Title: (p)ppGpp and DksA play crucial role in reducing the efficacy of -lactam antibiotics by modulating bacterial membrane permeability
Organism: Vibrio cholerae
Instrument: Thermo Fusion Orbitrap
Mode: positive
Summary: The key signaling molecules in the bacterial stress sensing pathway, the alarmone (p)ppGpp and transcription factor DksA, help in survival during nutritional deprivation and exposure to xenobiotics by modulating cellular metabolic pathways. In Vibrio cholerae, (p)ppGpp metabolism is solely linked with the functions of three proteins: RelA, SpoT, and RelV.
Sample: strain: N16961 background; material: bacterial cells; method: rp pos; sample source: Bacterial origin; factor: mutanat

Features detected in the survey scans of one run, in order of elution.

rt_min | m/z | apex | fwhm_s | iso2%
12.14 | 219.0276 | 9.2e3 | 28 | -
12.14 | 120.0268 | 6.2e3 | 30 | -
12.14 | 216.1288 | 6.0e3 | 35 | -
12.14 | 271.1307 | 4.6e3 | 21 | -
12.17 | 194.1175 | 2.1e4 | 44 | -
12.17 | 325.1776 | 9.2e3 | 37 | -
12.17 | 271.0327 | 7.1e3 | 37 | -
12.17 | 151.0164 | 4.7e3 | 9 | -
12.17 | 105.0034 | 4.5e3 | 16 | -
12.17 | 327.1321 | 4.1e3 | 12 | -
12.20 | 123.0034 | 2.5e4 | 32 | -
12.20 | 313.2140 | 2.0e4 | 41 | -
12.20 | 469.0991 | 6.2e3 | 50 | -
12.20 | 96.9219 | 3.7e3 | 11 | -
12.23 | 273.2061 | 5.9e3 | 107 | -
12.23 | 207.1591 | 5.6e3 | 80 | -
12.23 | 207.1355 | 4.6e3 | 11 | -
12.26 | 255.1721 | 2.5e4 | 55 | -
12.26 | 205.0119 | 1.5e4 | 51 | -
12.26 | 256.0792 | 8.5e3 | 35 | -
12.26 | 187.0014 | 5.0e3 | 30 | -
12.26 | 185.0806 | 4.4e3 | 14 | -
12.26 | 352.2824 | 4.2e3 | 37 | -
12.29 | 193.1199 | 9.6e3 | 60 | -
12.29 | 181.0838 | 5.2e3 | 37 | -
12.29 | 195.1008 | 3.9e3 | 64 | -
12.32 | 167.1066 | 1.3e4 | 11 | -
12.32 | 164.9774 | 5.8e3 | 59 | -
12.32 | 203.1431 | 5.6e3 | 18 | -
12.32 | 144.1020 | 5.5e3 | 25 | -
12.35 | 277.2650 | 1.0e4 | 60 | -
12.35 | 241.2049 | 7.8e3 | 36 | -
12.35 | 128.1071 | 4.6e3 | 67 | -
12.38 | 253.2162 | 7.5e3 | 39 | -
12.38 | 243.1956 | 5.0e3 | 62 | -
12.38 | 483.0759 | 4.2e3 | 34 | -
12.38 | 199.0214 | 3.6e3 | 19 | -
12.41 | 139.0546 | 1.2e4 | 39 | -
12.43 | 159.9823 | 1.2e4 | 60 | -
12.43 | 196.0029 | 9.7e3 | 66 | -
12.43 | 203.1278 | 4.9e3 | 19 | -
12.43 | 265.2164 | 4.5e3 | 18 | -
12.43 | 161.0961 | 4.5e3 | 21 | -
12.43 | 200.2009 | 4.3e3 | 7 | -
12.43 | 224.9563 | 3.5e3 | 12 | -
12.43 | 129.0534 | 3.3e3 | 14 | -
12.46 | 213.0006 | 8.9e3 | 46 | -
12.46 | 175.9885 | 6.4e3 | 32 | -
12.46 | 141.0659 | 5.2e3 | 37 | -
12.46 | 280.0968 | 5.2e3 | 27 | -
12.46 | 268.9217 | 5.1e3 | 27 | -
12.46 | 307.1860 | 3.8e3 | 28 | -
12.49 | 135.0233 | 2.4e4 | 62 | -
12.49 | 262.9831 | 5.6e3 | 61 | -
12.49 | 115.0868 | 5.5e3 | 34 | -
12.49 | 223.0966 | 4.9e3 | 37 | -
12.49 | 126.0551 | 4.1e3 | 11 | -
12.49 | 207.2107 | 4.1e3 | 25 | -
12.49 | 178.0355 | 4.0e3 | 14 | -
12.49 | 306.2428 | 3.9e3 | 37 | -
12.52 | 136.9896 | 1.8e4 | 98 | -
12.52 | 183.1015 | 8.6e3 | 48 | -
12.52 | 107.0285 | 7.4e3 | 43 | -
12.52 | 172.1413 | 5.7e3 | 18 | -
12.52 | 237.1460 | 3.9e3 | 12 | -
12.55 | 167.1066 | 1.4e4 | 19 | -
12.55 | 160.0969 | 4.5e3 | 32 | -
12.55 | 295.0093 | 4.3e3 | 7 | -
12.58 | 149.9974 | 1.4e4 | 69 | -
12.58 | 217.0319 | 1.0e4 | 51 | -
12.58 | 305.1904 | 6.1e3 | 69 | -
12.58 | 203.1431 | 4.8e3 | 52 | -
12.58 | 297.2790 | 3.5e3 | 11 | -
12.58 | 345.2218 | 3.4e3 | 16 | -
12.58 | 327.0081 | 3.2e3 | 18 | -
12.61 | 171.1016 | 7.7e3 | 55 | -
12.61 | 131.9505 | 5.7e3 | 34 | -
12.61 | 236.2090 | 4.3e3 | 52 | -
12.61 | 139.0503 | 4.0e3 | 12 | -
12.61 | 617.1992 | 3.4e3 | 14 | -
12.61 | 85.0285 | 3.0e3 | 12 | -
12.64 | 207.1355 | 5.2e3 | 18 | -
12.64 | 129.0545 | 3.9e3 | 21 | -
12.64 | 220.1778 | 3.1e3 | 16 | -
12.67 | 234.9462 | 6.7e3 | 43 | -
12.67 | 175.0358 | 5.2e3 | 14 | -
12.67 | 377.2629 | 4.1e3 | 39 | -
12.67 | 239.0762 | 3.9e3 | 9 | -
12.67 | 88.9686 | 3.5e3 | 12 | -
12.70 | 168.0080 | 9.0e3 | 73 | -
12.70 | 274.9387 | 4.7e3 | 35 | -
12.73 | 247.1121 | 5.6e3 | 37 | -
12.73 | 199.9845 | 3.9e3 | 28 | -
12.76 | 150.0059 | 1.3e4 | 69 | -
12.76 | 203.1642 | 6.0e3 | 73 | -
12.76 | 126.0423 | 5.3e3 | 41 | -
12.76 | 206.0668 | 4.2e3 | 34 | -
12.79 | 164.9797 | 6.7e3 | 75 | -
12.79 | 145.0496 | 6.3e3 | 37 | -
12.79 | 235.1905 | 6.0e3 | 18 | -
12.79 | 316.1332 | 5.4e3 | 82 | -
12.79 | 251.2370 | 4.2e3 | 25 | -
12.79 | 122.9296 | 3.9e3 | 50 | -
12.79 | 231.0112 | 3.9e3 | 62 | -
12.79 | 138.0550 | 3.4e3 | 16 | -
12.79 | 252.1887 | 3.4e3 | 28 | -
12.82 | 172.9788 | 6.3e3 | 14 | -
12.82 | 173.9615 | 4.1e3 | 14 | -
12.82 | 201.1122 | 3.7e3 | 12 | -
12.88 | 479.1433 | 7.2e3 | 84 | -
12.88 | 229.1431 | 5.2e3 | 14 | -
12.88 | 332.2878 | 5.1e3 | 32 | -
12.88 | 307.1123 | 4.4e3 | 28 | -
12.88 | 151.0067 | 4.3e3 | 43 | -
12.88 | 191.1794 | 4.0e3 | 14 | -
12.88 | 430.0882 | 3.9e3 | 12 | -
12.91 | 115.0390 | 5.5e3 | 35 | -
12.91 | 332.2795 | 3.8e3 | 14 | -
12.91 | 195.1016 | 3.3e3 | 21 | -
12.91 | 181.0496 | 3.3e3 | 23 | -
12.94 | 241.1799 | 6.0e3 | 48 | -
12.94 | 161.0961 | 5.1e3 | 27 | -
12.94 | 134.9588 | 5.0e3 | 9 | -
12.94 | 146.9742 | 5.0e3 | 16 | -
12.94 | 143.0816 | 4.8e3 | 12 | -
12.94 | 224.0670 | 4.6e3 | 11 | -
12.94 | 217.1588 | 4.6e3 | 20 | -
12.94 | 159.1129 | 4.2e3 | 61 | -
12.94 | 345.1951 | 4.1e3 | 14 | -
12.94 | 239.2370 | 3.8e3 | 18 | -
12.94 | 218.2195 | 3.6e3 | 11 | -
12.97 | 118.0945 | 3.3e3 | 22 | -
13.00 | 431.0861 | 4.8e3 | 21 | -
13.00 | 231.1591 | 4.7e3 | 28 | -
13.00 | 110.1046 | 3.9e3 | 37 | -
13.03 | 218.1832 | 4.0e3 | 11 | -
13.03 | 216.1288 | 3.9e3 | 12 | -
13.06 | 183.1015 | 1.2e4 | 20 | -
13.06 | 104.0707 | 5.3e3 | 48 | -
13.06 | 179.1061 | 5.0e3 | 36 | -
13.06 | 158.0029 | 5.0e3 | 37 | -
13.06 | 521.1360 | 3.9e3 | 16 | -
13.06 | 225.1482 | 3.8e3 | 11 | -
13.06 | 70.9806 | 3.7e3 | 9 | -
13.06 | 128.1152 | 3.1e3 | 12 | -
13.06 | 139.0503 | 3.1e3 | 29 | -
13.08 | 165.0910 | 1.8e4 | 35 | -
13.08 | 167.1066 | 1.2e4 | 16 | -
13.11 | 141.0910 | 1.4e4 | 82 | -
13.11 | 129.0545 | 6.4e3 | 12 | -
13.11 | 197.1157 | 4.2e3 | 20 | -
13.11 | 292.2201 | 3.6e3 | 16 | -
13.14 | 119.0704 | 5.2e3 | 18 | -
13.14 | 216.9956 | 4.8e3 | 50 | -
13.17 | 469.0991 | 5.3e3 | 36 | -
13.17 | 175.0359 | 3.9e3 | 20 | -
13.20 | 115.0384 | 6.4e3 | 13 | -
13.20 | 137.0767 | 4.8e3 | 18 | -
13.20 | 83.0493 | 4.4e3 | 36 | -
13.20 | 207.2108 | 4.2e3 | 12 | -
13.20 | 141.0547 | 3.8e3 | 13 | -
13.20 | 131.0017 | 3.0e3 | 16 | -
13.23 | 129.0545 | 6.2e3 | 20 | -
13.23 | 205.1224 | 5.1e3 | 98 | -
13.23 | 191.1795 | 4.6e3 | 36 | -
13.23 | 360.3190 | 4.4e3 | 48 | -
13.26 | 189.0006 | 5.1e3 | 50 | -
13.26 | 267.1957 | 4.9e3 | 32 | -
13.26 | 247.2058 | 4.2e3 | 11 | -
13.26 | 177.1275 | 4.2e3 | 25 | -
13.26 | 181.0850 | 3.3e3 | 14 | -
13.26 | 617.1972 | 3.0e3 | 7 | -
13.30 | 173.0808 | 6.0e3 | 69 | -
13.30 | 307.1124 | 5.1e3 | 25 | -
13.30 | 191.1279 | 3.7e3 | 9 | -
13.33 | 162.9914 | 3.1e4 | 27 | -
13.33 | 95.0605 | 4.2e3 | 30 | -
13.35 | 272.2302 | 5.2e3 | 36 | -
13.35 | 203.1278 | 4.5e3 | 37 | -
13.35 | 334.1439 | 4.2e3 | 16 | -
13.35 | 86.1047 | 3.7e3 | 27 | -
13.35 | 219.2108 | 3.2e3 | 11 | -
13.38 | 175.1482 | 4.0e3 | 16 | -
13.38 | 158.0812 | 3.7e3 | 18 | -
13.41 | 257.2112 | 5.3e3 | 75 | -
13.41 | 229.1430 | 4.6e3 | 25 | -
13.41 | 88.0395 | 4.3e3 | 16 | -
13.41 | 158.0029 | 4.0e3 | 11 | -
13.44 | 252.1887 | 4.3e3 | 9 | -
13.44 | 194.1469 | 4.2e3 | 37 | -
13.44 | 179.1065 | 3.8e3 | 16 | -
13.47 | 306.2429 | 4.4e3 | 25 | -
13.47 | 146.9741 | 4.2e3 | 18 | -
13.50 | 322.9929 | 5.2e3 | 14 | -
13.50 | 175.9853 | 4.9e3 | 27 | -
13.50 | 203.1067 | 4.7e3 | 69 | -
13.50 | 220.1777 | 3.9e3 | 22 | -
13.53 | 239.1650 | 2.8e3 | 16 | -
13.56 | 148.9758 | 3.2e4 | 39 | -
13.56 | 374.1030 | 5.0e3 | 11 | -
